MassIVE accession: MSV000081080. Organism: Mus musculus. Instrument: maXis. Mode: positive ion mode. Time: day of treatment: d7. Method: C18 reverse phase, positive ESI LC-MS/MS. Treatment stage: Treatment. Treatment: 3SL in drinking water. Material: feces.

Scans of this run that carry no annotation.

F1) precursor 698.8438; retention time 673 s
99.083 / 27; 115.080 / 18; 117.096 / 18; 175.138 / 18; 215.152 / 16; 233.178 / 14; 322.211 / 22; 331.219 / 17; 351.240 / 15; 371.253 / 14; 371.759 / 14; 380.257 / 40; 389.264 / 31; 409.279 / 78; 409.779 / 21; 429.304 / 17; 438.303 / 100; 438.800 / 27; 439.305 / 17; 447.308 / 45; 467.323 / 43; 467.829 / 20; 487.340 / 19; 495.343 / 16; 496.349 / 17; 496.847 / 45; 505.352 / 19; 525.366 / 30; 526.366 / 30; 554.390 / 18; 554.891 / 20; 563.388 / 20; 621.436 / 16; 679.484 / 16; 696.742 / 21; 697.181 / 16

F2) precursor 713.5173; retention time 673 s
115.077 / 21; 117.095 / 26; 233.182 / 24; 342.236 / 23; 351.233 / 28; 373.249 / 36; 380.252 / 42; 389.265 / 39; 402.264 / 22; 409.284 / 24; 433.291 / 22; 438.307 / 24; 447.310 / 32; 451.298 / 22; 460.318 / 48; 460.810 / 32; 467.327 / 30; 467.826 / 21; 487.337 / 24; 488.321 / 23; 489.335 / 35; 491.338 / 43; 496.340 / 33; 518.362 / 26; 518.865 / 21; 525.359 / 22; 555.394 / 24; 576.406 / 21; 583.406 / 28; 613.435 / 23; 710.998 / 35; 711.238 / 39; 711.490 / 100; 711.745 / 22; 711.838 / 28; 713.514 / 28

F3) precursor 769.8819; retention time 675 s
117.094 / 2; 191.135 / 1; 230.163 / 1; 313.204 / 2; 380.259 / 2; 388.758 / 1; 409.280 / 2; 417.279 / 1; 447.303 / 1; 453.298 / 1; 467.327 / 2; 477.312 / 1; 504.341 / 2; 505.352 / 2; 525.851 / 2; 532.869 / 2; 533.371 / 3; 562.390 / 1; 582.395 / 2; 592.405 / 2; 695.484 / 2; 706.173 / 2; 706.510 / 3; 707.171 / 2; 720.835 / 5; 721.180 / 6; 721.294 / 2; 721.510 / 11; 721.852 / 4; 722.181 / 2; 737.510 / 2; 753.507 / 2; 766.246 / 1; 768.214 / 2; 769.882 / 100

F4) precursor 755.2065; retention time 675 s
175.139 / 2; 331.216 / 2; 361.226 / 2; 389.272 / 2; 395.267 / 2; 395.754 / 2; 409.774 / 2; 410.779 / 2; 424.286 / 2; 433.287 / 2; 438.293 / 2; 454.315 / 2; 467.836 / 1; 525.361 / 2; 540.388 / 2; 598.421 / 2; 621.435 / 2; 686.482 / 2; 706.171 / 7; 706.504 / 14; 706.842 / 16; 706.949 / 2; 707.172 / 4; 707.509 / 5; 707.832 / 2; 707.865 / 2; 709.501 / 2; 711.257 / 2; 711.480 / 2; 711.742 / 2; 714.487 / 2; 735.510 / 2; 751.540 / 2; 755.204 / 100

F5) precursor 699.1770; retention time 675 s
117.094 / 61; 157.110 / 26; 186.131 / 26; 233.183 / 20; 244.175 / 21; 313.209 / 27; 322.212 / 24; 342.228 / 34; 351.237 / 22; 371.253 / 22; 380.258 / 96; 380.756 / 52; 381.254 / 21; 389.263 / 63; 400.270 / 31; 408.772 / 20; 409.280 / 100; 409.779 / 46; 438.301 / 63; 438.803 / 33; 445.292 / 32; 447.307 / 65; 448.309 / 30; 467.323 / 83; 467.828 / 26; 496.345 / 39; 496.850 / 25; 497.342 / 20; 505.349 / 33; 525.366 / 71; 526.375 / 24; 554.391 / 40; 554.886 / 25; 555.391 / 21; 583.407 / 36; 621.435 / 28

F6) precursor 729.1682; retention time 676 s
101.101 / 3; 177.123 / 4; 184.893 / 4; 237.168 / 4; 244.165 / 4; 274.986 / 3; 284.962 / 3; 401.771 / 4; 418.189 / 3; 438.684 / 4; 516.844 / 4; 678.959 / 4; 702.386 / 4; 705.202 / 3; 705.862 / 3; 706.055 / 4; 706.171 / 81; 706.280 / 4; 706.333 / 4; 706.505 / 100; 706.597 / 7; 706.839 / 73; 707.173 / 48; 707.291 / 4; 707.514 / 20; 707.734 / 4; 707.847 / 4; 711.197 / 3; 711.530 / 4; 725.174 / 6; 725.516 / 6; 725.851 / 8; 726.172 / 8; 726.504 / 6; 726.548 / 6; 726.830 / 4

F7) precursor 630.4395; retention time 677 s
97.065 / 13; 158.970 / 33; 162.994 / 11; 190.905 / 15; 226.956 / 12; 285.156 / 12; 329.253 / 11; 391.241 / 12; 403.750 / 12; 419.283 / 10; 419.289 / 16; 424.285 / 14; 424.801 / 11; 459.082 / 12; 461.316 / 21; 467.331 / 13; 467.825 / 12; 468.440 / 11; 475.314 / 12; 491.333 / 23; 497.362 / 13; 504.351 / 12; 526.347 / 11; 570.885 / 11; 571.394 / 11; 599.405 / 11; 612.008 / 14; 626.633 / 11; 628.012 / 13; 630.440 / 100

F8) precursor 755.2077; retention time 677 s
361.223 / 1; 373.254 / 1; 380.256 / 1; 395.266 / 1; 409.780 / 1; 424.289 / 2; 431.301 / 1; 431.797 / 1; 453.309 / 1; 467.318 / 1; 482.326 / 1; 482.839 / 1; 489.330 / 1; 510.347 / 1; 511.849 / 1; 525.863 / 1; 536.387 / 1; 547.380 / 1; 554.398 / 1; 667.723 / 1; 705.826 / 1; 706.171 / 6; 706.504 / 10; 706.843 / 13; 707.172 / 4; 707.509 / 2; 755.208 / 100

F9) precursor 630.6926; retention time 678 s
90.978 / 16; 158.973 / 20; 199.102 / 12; 217.113 / 12; 221.006 / 14; 277.104 / 12; 301.150 / 12; 329.053 / 14; 386.240 / 12; 431.292 / 12; 453.303 / 13; 475.341 / 13; 478.707 / 13; 497.349 / 12; 516.361 / 11; 525.366 / 12; 561.369 / 12; 583.538 / 15; 603.432 / 12; 605.407 / 14; 612.191 / 14; 620.037 / 16; 625.191 / 17; 627.923 / 16; 628.565 / 12; 630.689 / 100

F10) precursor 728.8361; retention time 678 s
221.130 / 5; 332.999 / 4; 489.328 / 8; 525.330 / 4; 534.377 / 4; 641.012 / 4; 664.902 / 4; 671.974 / 4; 678.474 / 4; 689.965 / 5; 701.152 / 5; 701.849 / 4; 705.208 / 4; 706.169 / 89; 706.508 / 100; 706.602 / 11; 706.714 / 7; 706.766 / 5; 706.840 / 96; 707.000 / 6; 707.179 / 40; 707.260 / 4; 707.512 / 21; 707.963 / 4; 711.032 / 5; 711.498 / 8; 714.742 / 5; 723.534 / 4; 724.860 / 7; 725.184 / 12; 725.519 / 14; 725.853 / 14; 726.186 / 14; 726.518 / 10; 726.852 / 8; 727.266 / 5

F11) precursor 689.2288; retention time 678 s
99.086 / 8; 108.090 / 6; 157.107 / 6; 158.103 / 7; 195.155 / 6; 229.148 / 7; 314.215 / 7; 330.190 / 6; 367.901 / 6; 393.217 / 8; 395.848 / 6; 433.272 / 6; 448.301 / 8; 453.980 / 6; 503.669 / 7; 562.896 / 8; 571.879 / 6; 583.398 / 6; 621.430 / 6; 634.450 / 6; 644.757 / 6; 667.837 / 6; 686.764 / 7; 686.819 / 30; 687.160 / 38; 687.492 / 20; 689.231 / 100

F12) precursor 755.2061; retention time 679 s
175.138 / 1; 389.262 / 1; 395.265 / 1; 396.274 / 1; 402.779 / 2; 409.274 / 1; 419.277 / 1; 420.276 / 1; 424.281 / 2; 424.794 / 1; 438.808 / 1; 453.305 / 2; 477.318 / 1; 482.326 / 2; 482.827 / 1; 496.843 / 1; 505.353 / 1; 511.343 / 1; 511.852 / 2; 525.362 / 1; 540.375 / 2; 540.873 / 1; 547.383 / 1; 593.406 / 1; 598.422 / 1; 679.484 / 1; 706.172 / 4; 706.506 / 7; 706.840 / 10; 707.173 / 4; 707.507 / 2; 726.176 / 1; 736.025 / 1; 755.207 / 100

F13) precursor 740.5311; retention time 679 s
179.123 / 2; 233.183 / 3; 365.742 / 2; 390.267 / 2; 433.291 / 2; 438.301 / 3; 447.297 / 2; 460.309 / 3; 467.330 / 3; 488.829 / 2; 489.335 / 2; 491.333 / 3; 496.340 / 2; 516.071 / 2; 518.868 / 2; 526.367 / 2; 554.398 / 2; 576.912 / 2; 636.791 / 2; 706.179 / 2; 713.982 / 2; 720.840 / 7; 721.177 / 2; 721.503 / 2; 725.470 / 2; 736.994 / 2; 737.524 / 2; 738.270 / 3; 738.557 / 3; 740.529 / 100

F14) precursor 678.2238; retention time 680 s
117.092 / 8; 360.223 / 6; 366.225 / 5; 374.232 / 6; 382.234 / 6; 439.294 / 6; 444.316 / 6; 468.806 / 9; 470.310 / 6; 479.655 / 6; 513.694 / 6; 534.841 / 7; 541.357 / 7; 562.869 / 8; 572.050 / 6; 580.554 / 6; 600.393 / 6; 613.997 / 7; 627.942 / 6; 634.458 / 8; 656.221 / 6; 675.235 / 6; 676.448 / 6; 676.488 / 7; 678.225 / 100

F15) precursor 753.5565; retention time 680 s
115.081 / 9; 117.094 / 18; 179.125 / 9; 233.179 / 11; 313.214 / 9; 337.214 / 15; 380.263 / 14; 389.259 / 14; 395.269 / 11; 419.274 / 9; 424.284 / 12; 431.285 / 10; 438.302 / 14; 438.801 / 8; 453.303 / 13; 460.310 / 10; 467.317 / 11; 467.825 / 12; 477.317 / 11; 482.330 / 8; 496.346 / 13; 511.352 / 9; 511.849 / 9; 621.437 / 16; 651.442 / 9; 706.170 / 95; 706.505 / 100; 706.839 / 67; 707.179 / 38; 707.503 / 19; 710.495 / 9; 721.545 / 9; 750.537 / 11

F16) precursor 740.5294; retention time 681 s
157.110 / 2; 186.130 / 2; 313.223 / 2; 373.246 / 2; 388.244 / 2; 389.266 / 1; 409.275 / 3; 409.781 / 2; 422.294 / 2; 431.297 / 2; 432.299 / 2; 438.800 / 2; 460.818 / 2; 466.319 / 2; 467.820 / 3; 489.340 / 2; 491.334 / 1; 496.350 / 2; 518.362 / 3; 563.397 / 2; 607.410 / 2; 622.440 / 2; 679.466 / 2; 689.484 / 1; 700.716 / 2; 720.850 / 2; 721.187 / 2; 721.497 / 2; 723.509 / 3; 735.129 / 2; 737.011 / 2; 737.260 / 1; 737.506 / 2; 738.513 / 2; 740.530 / 100

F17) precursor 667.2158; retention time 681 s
89.065 / 9; 158.968 / 7; 175.144 / 6; 337.217 / 7; 347.205 / 9; 349.232 / 7; 358.734 / 7; 387.252 / 7; 396.250 / 8; 411.919 / 6; 438.809 / 11; 467.823 / 7; 469.986 / 6; 474.327 / 7; 476.316 / 6; 487.322 / 6; 504.360 / 10; 554.885 / 9; 591.937 / 6; 597.483 / 7; 600.398 / 7; 641.461 / 6; 658.784 / 6; 667.216 / 100

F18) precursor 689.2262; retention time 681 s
90.982 / 11; 163.001 / 14; 199.126 / 11; 247.097 / 14; 253.177 / 12; 310.172 / 11; 331.216 / 15; 350.215 / 12; 351.236 / 20; 381.747 / 11; 409.792 / 11; 411.754 / 12; 421.284 / 11; 429.106 / 11; 438.788 / 12; 446.303 / 11; 455.311 / 12; 510.342 / 11; 525.887 / 12; 537.036 / 11; 552.851 / 13; 554.893 / 11; 632.438 / 11; 641.958 / 11; 642.955 / 11; 671.474 / 13; 682.335 / 16; 686.500 / 11; 686.817 / 29; 687.154 / 35; 687.492 / 22; 689.228 / 100

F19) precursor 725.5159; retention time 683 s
158.966 / 3; 233.183 / 3; 273.199 / 3; 380.756 / 3; 389.259 / 3; 437.293 / 2; 438.302 / 4; 447.311 / 2; 448.314 / 3; 449.307 / 2; 467.831 / 3; 496.350 / 3; 496.849 / 3; 525.359 / 3; 525.866 / 3; 563.385 / 2; 564.393 / 2; 621.435 / 3; 688.976 / 3; 689.221 / 3; 706.166 / 26; 706.505 / 17; 706.833 / 5; 707.177 / 3; 718.296 / 3; 721.517 / 3; 721.852 / 3; 725.517 / 100

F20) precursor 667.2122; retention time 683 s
87.049 / 5; 158.967 / 8; 173.098 / 7; 189.054 / 7; 226.962 / 6; 317.171 / 5; 330.215 / 5; 351.237 / 5; 367.229 / 7; 397.268 / 5; 411.786 / 5; 426.265 / 5; 431.296 / 5; 548.374 / 7; 554.395 / 6; 614.395 / 5; 628.444 / 6; 658.460 / 5; 662.985 / 6; 663.731 / 5; 663.963 / 6; 667.215 / 100

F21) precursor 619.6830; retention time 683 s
117.094 / 15; 125.996 / 12; 227.933 / 12; 246.185 / 11; 247.943 / 13; 248.022 / 12; 255.022 / 13; 290.031 / 12; 291.202 / 11; 323.733 / 11; 331.968 / 13; 392.000 / 19; 393.987 / 15; 394.023 / 12; 413.984 / 13; 455.999 / 25; 468.323 / 12; 478.012 / 12; 540.021 / 57; 541.022 / 17; 550.740 / 11; 558.029 / 14; 617.441 / 13; 619.681 / 100

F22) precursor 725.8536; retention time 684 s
117.095 / 2; 244.174 / 3; 315.199 / 2; 350.232 / 2; 351.236 / 2; 371.250 / 2; 380.761 / 2; 388.756 / 2; 389.265 / 4; 400.273 / 2; 409.277 / 5; 409.786 / 4; 438.299 / 3; 438.800 / 3; 447.307 / 5; 467.318 / 2; 467.826 / 2; 468.325 / 2; 496.342 / 3; 496.847 / 2; 516.362 / 2; 582.913 / 2; 583.414 / 2; 621.438 / 3; 679.482 / 2; 706.168 / 13; 706.495 / 12; 706.838 / 7; 707.174 / 4; 721.801 / 2; 724.274 / 2; 725.854 / 100

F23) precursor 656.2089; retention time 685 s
87.045 / 7; 117.092 / 11; 172.111 / 6; 282.190 / 6; 315.196 / 11; 388.256 / 8; 391.238 / 7; 396.750 / 6; 401.261 / 6; 402.274 / 7; 425.281 / 6; 459.303 / 6; 476.907 / 7; 516.699 / 6; 547.874 / 11; 569.413 / 8; 591.411 / 8; 595.668 / 6; 614.396 / 7; 620.704 / 6; 649.428 / 6; 651.445 / 9; 652.930 / 8; 652.970 / 12; 656.208 / 100

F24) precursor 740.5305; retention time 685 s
117.097 / 1; 267.187 / 1; 273.190 / 1; 302.218 / 1; 373.249 / 1; 389.265 / 1; 402.270 / 2; 409.282 / 1; 431.292 / 2; 432.283 / 1; 433.297 / 1; 438.297 / 1; 447.309 / 2; 460.819 / 2; 467.329 / 3; 468.334 / 1; 496.340 / 2; 496.850 / 1; 497.346 / 1; 518.364 / 1; 605.423 / 1; 641.459 / 1; 679.478 / 1; 723.505 / 1; 725.536 / 1; 726.510 / 2; 737.523 / 1; 740.532 / 100

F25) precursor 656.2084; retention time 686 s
90.980 / 10; 117.094 / 6; 185.938 / 7; 186.122 / 6; 194.123 / 5; 257.843 / 6; 329.219 / 8; 359.153 / 6; 361.226 / 5; 396.746 / 6; 405.262 / 9; 440.310 / 6; 453.815 / 9; 454.362 / 7; 467.326 / 6; 468.316 / 7; 468.793 / 6; 476.335 / 6; 497.176 / 5; 511.345 / 9; 520.430 / 6; 526.356 / 10; 533.870 / 10; 569.393 / 6; 584.915 / 6; 608.929 / 6; 628.147 / 5; 642.447 / 5; 645.929 / 7; 649.405 / 7; 652.623 / 6; 656.209 / 100

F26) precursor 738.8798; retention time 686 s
157.128 / 36; 175.141 / 41; 179.120 / 40; 317.203 / 38; 373.248 / 39; 380.256 / 50; 389.267 / 100; 402.265 / 79; 409.278 / 43; 431.298 / 37; 431.801 / 50; 438.298 / 99; 447.309 / 45; 452.305 / 42; 460.319 / 43; 467.324 / 45; 468.326 / 43; 489.337 / 61; 525.378 / 41; 547.880 / 44; 549.375 / 41; 563.390 / 69; 665.463 / 39; 703.979 / 36; 723.505 / 39; 725.503 / 38; 736.515 / 39; 736.761 / 66; 737.010 / 51

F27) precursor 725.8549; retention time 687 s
117.094 / 1; 157.128 / 1; 215.160 / 1; 331.218 / 1; 351.243 / 1; 371.253 / 1; 380.258 / 3; 389.263 / 3; 409.278 / 2; 438.296 / 2; 438.801 / 2; 447.308 / 3; 467.330 / 4; 496.347 / 2; 496.848 / 2; 505.350 / 2; 525.369 / 2; 554.896 / 1; 563.400 / 1; 621.443 / 2; 622.438 / 1; 679.485 / 2; 706.171 / 2; 706.508 / 2; 706.833 / 1; 724.270 / 1; 725.856 / 100

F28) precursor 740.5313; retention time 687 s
99.086 / 1; 117.094 / 1; 175.135 / 1; 273.204 / 1; 313.200 / 1; 335.225 / 1; 342.224 / 1; 344.226 / 1; 371.250 / 1; 389.263 / 1; 393.266 / 1; 402.278 / 1; 409.282 / 1; 422.289 / 1; 431.296 / 1; 431.801 / 1; 433.291 / 2; 438.297 / 2; 447.307 / 1; 460.315 / 2; 460.813 / 1; 489.334 / 2; 491.334 / 1; 517.355 / 1; 518.357 / 2; 518.862 / 1; 525.360 / 2; 554.893 / 1; 583.917 / 1; 665.477 / 1; 725.765 / 1; 736.760 / 1; 737.518 / 2; 740.532 / 100

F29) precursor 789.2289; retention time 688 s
108.089 / 3; 161.029 / 3; 342.741 / 3; 359.232 / 3; 402.271 / 3; 409.271 / 3; 416.764 / 3; 438.299 / 3; 447.308 / 3; 463.298 / 3; 475.318 / 4; 482.350 / 3; 525.360 / 4; 562.877 / 4; 563.892 / 3; 576.504 / 3; 620.434 / 4; 667.966 / 3; 740.197 / 7; 740.527 / 28; 740.866 / 14; 741.199 / 11; 742.009 / 3; 745.854 / 3; 748.504 / 4; 753.530 / 3; 770.212 / 3; 770.832 / 3; 773.290 / 3; 787.507 / 3; 789.229 / 100

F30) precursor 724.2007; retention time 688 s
99.083 / 38; 117.095 / 69; 175.139 / 65; 273.191 / 38; 371.255 / 45; 380.259 / 66; 389.264 / 90; 409.277 / 83; 429.296 / 43; 437.298 / 38; 438.305 / 93; 438.801 / 100; 447.307 / 75; 467.323 / 98; 467.826 / 44; 495.341 / 40; 496.349 / 86; 496.842 / 46; 505.346 / 94; 525.371 / 59; 554.391 / 41; 583.408 / 38; 612.424 / 52; 621.442 / 64; 679.479 / 53; 703.730 / 40; 721.179 / 59; 721.516 / 54; 722.186 / 43

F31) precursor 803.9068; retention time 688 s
158.093 / 6; 158.973 / 12; 179.121 / 5; 226.956 / 5; 315.192 / 5; 409.280 / 5; 409.772 / 5; 447.311 / 7; 460.331 / 5; 460.817 / 7; 467.331 / 5; 491.412 / 5; 497.316 / 5; 504.352 / 9; 612.949 / 6; 621.446 / 7; 632.439 / 5; 677.976 / 5; 690.493 / 5; 725.519 / 5; 725.858 / 12; 726.180 / 15; 726.836 / 5; 740.203 / 8; 740.525 / 10; 751.122 / 5; 751.188 / 5; 755.019 / 6; 755.206 / 6; 755.509 / 5; 755.624 / 6; 756.548 / 8; 763.679 / 6; 773.130 / 5; 799.210 / 5; 803.908 / 100

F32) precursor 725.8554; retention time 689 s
117.095 / 1; 175.137 / 1; 186.131 / 1; 233.180 / 1; 331.222 / 1; 342.230 / 1; 351.232 / 1; 380.258 / 1; 389.262 / 2; 409.278 / 1; 409.783 / 1; 438.304 / 2; 438.802 / 1; 447.309 / 2; 467.325 / 2; 467.824 / 2; 496.348 / 2; 496.842 / 1; 505.359 / 1; 525.366 / 2; 525.868 / 2; 554.395 / 1; 561.373 / 1; 563.394 / 1; 583.410 / 1; 583.913 / 1; 612.446 / 1; 621.439 / 1; 679.481 / 1; 724.254 / 1; 725.856 / 100

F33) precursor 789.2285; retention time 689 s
89.064 / 3; 133.092 / 3; 223.151 / 2; 249.177 / 3; 255.161 / 4; 295.221 / 3; 313.210 / 3; 359.737 / 2; 375.248 / 2; 438.364 / 3; 447.312 / 4; 468.841 / 3; 475.326 / 4; 504.337 / 3; 504.844 / 3; 518.957 / 3; 521.353 / 3; 554.377 / 3; 591.426 / 4; 591.899 / 4; 699.975 / 3; 725.519 / 7; 725.856 / 6; 726.510 / 4; 740.190 / 7; 740.537 / 13; 740.864 / 10; 741.198 / 7; 744.886 / 3; 747.210 / 3; 747.535 / 3; 753.543 / 3; 789.231 / 100

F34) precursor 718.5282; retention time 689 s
115.080 / 27; 117.095 / 45; 157.106 / 24; 175.137 / 46; 186.128 / 43; 233.176 / 32; 322.216 / 35; 331.218 / 43; 342.733 / 29; 351.236 / 28; 371.257 / 35; 380.260 / 41; 380.761 / 26; 389.263 / 36; 400.777 / 23; 409.283 / 54; 410.287 / 39; 429.292 / 51; 438.301 / 100; 438.806 / 26; 447.310 / 68; 448.312 / 25; 466.317 / 24; 467.326 / 95; 467.825 / 50; 496.344 / 75; 505.357 / 23; 524.361 / 29; 525.366 / 41; 525.874 / 47; 553.882 / 32; 583.414 / 43; 583.914 / 27; 603.415 / 39; 621.445 / 41; 714.990 / 45

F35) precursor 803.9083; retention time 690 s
99.087 / 4; 101.117 / 4; 117.097 / 4; 157.127 / 4; 158.982 / 4; 177.115 / 3; 226.964 / 4; 323.062 / 4; 409.283 / 4; 438.306 / 6; 438.805 / 3; 439.284 / 4; 447.318 / 4; 467.328 / 5; 496.358 / 4; 497.338 / 4; 497.832 / 4; 505.343 / 6; 511.349 / 4; 576.915 / 4; 597.917 / 4; 701.822 / 5; 705.783 / 4; 709.813 / 4; 725.533 / 5; 725.842 / 5; 726.182 / 4; 726.851 / 4; 737.502 / 4; 740.184 / 4; 740.863 / 4; 755.528 / 3; 758.874 / 4; 760.528 / 4; 762.536 / 4; 803.906 / 100

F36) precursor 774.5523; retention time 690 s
117.096 / 5; 137.108 / 4; 238.814 / 3; 381.267 / 4; 395.267 / 4; 424.283 / 3; 425.781 / 3; 438.303 / 4; 443.247 / 3; 453.320 / 3; 467.320 / 3; 468.320 / 4; 477.314 / 4; 525.359 / 3; 541.367 / 3; 606.420 / 3; 656.221 / 3; 693.007 / 3; 725.406 / 3; 725.525 / 23; 725.859 / 33; 726.080 / 3; 726.189 / 31; 726.523 / 10; 726.852 / 9; 727.195 / 4; 739.248 / 4; 755.213 / 5; 773.025 / 5; 774.554 / 100

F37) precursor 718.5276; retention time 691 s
117.093 / 53; 175.139 / 28; 186.129 / 55; 233.186 / 41; 313.206 / 38; 331.219 / 29; 342.229 / 43; 351.238 / 70; 380.258 / 60; 380.757 / 51; 389.263 / 41; 409.278 / 55; 409.781 / 28; 410.283 / 28; 438.301 / 77; 438.809 / 75; 447.306 / 55; 467.322 / 100; 467.823 / 64; 496.344 / 98; 496.849 / 49; 505.350 / 38; 524.366 / 40; 525.368 / 62; 525.865 / 27; 554.393 / 28; 563.395 / 31; 583.406 / 34; 583.912 / 48; 612.434 / 44; 621.445 / 37; 640.446 / 27; 679.477 / 37; 698.498 / 30; 714.744 / 28; 714.984 / 27

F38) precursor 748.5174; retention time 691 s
112.055 / 3; 124.900 / 3; 157.105 / 3; 375.235 / 3; 380.247 / 3; 447.287 / 4; 546.378 / 4; 641.943 / 5; 685.341 / 4; 703.499 / 6; 703.731 / 6; 704.239 / 6; 706.179 / 6; 706.513 / 4; 714.505 / 4; 715.266 / 4; 715.744 / 5; 719.000 / 4; 725.390 / 4; 725.517 / 61; 725.622 / 4; 725.857 / 100; 726.095 / 3; 726.190 / 48; 726.517 / 21; 726.864 / 13; 727.192 / 4; 727.249 / 4; 727.458 / 4; 730.440 / 4; 745.208 / 7; 745.536 / 4; 745.875 / 5; 745.946 / 4; 746.533 / 4; 746.860 / 4

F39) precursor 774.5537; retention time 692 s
117.093 / 7; 145.089 / 4; 395.268 / 4; 409.788 / 4; 415.788 / 5; 424.288 / 4; 431.290 / 4; 438.303 / 3; 447.311 / 3; 453.802 / 5; 477.321 / 3; 482.326 / 7; 511.860 / 3; 516.351 / 3; 525.361 / 3; 540.382 / 3; 563.402 / 4; 569.393 / 4; 598.413 / 3; 652.469 / 3; 710.497 / 4; 725.518 / 17; 725.851 / 30; 726.028 / 3; 726.191 / 34; 726.350 / 3; 726.522 / 10; 726.849 / 6; 727.199 / 6; 740.762 / 3; 769.290 / 4; 771.816 / 4; 774.555 / 100

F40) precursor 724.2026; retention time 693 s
117.095 / 27; 157.109 / 27; 175.140 / 29; 233.181 / 25; 313.211 / 42; 331.219 / 36; 380.258 / 50; 389.261 / 44; 409.280 / 59; 409.784 / 40; 410.287 / 26; 438.301 / 99; 438.801 / 68; 439.303 / 29; 447.308 / 58; 448.311 / 37; 467.324 / 100; 467.826 / 45; 496.347 / 81; 496.848 / 63; 505.352 / 71; 506.359 / 28; 525.367 / 41; 554.392 / 32; 563.395 / 45; 583.407 / 31; 621.442 / 45; 679.485 / 46; 680.498 / 36
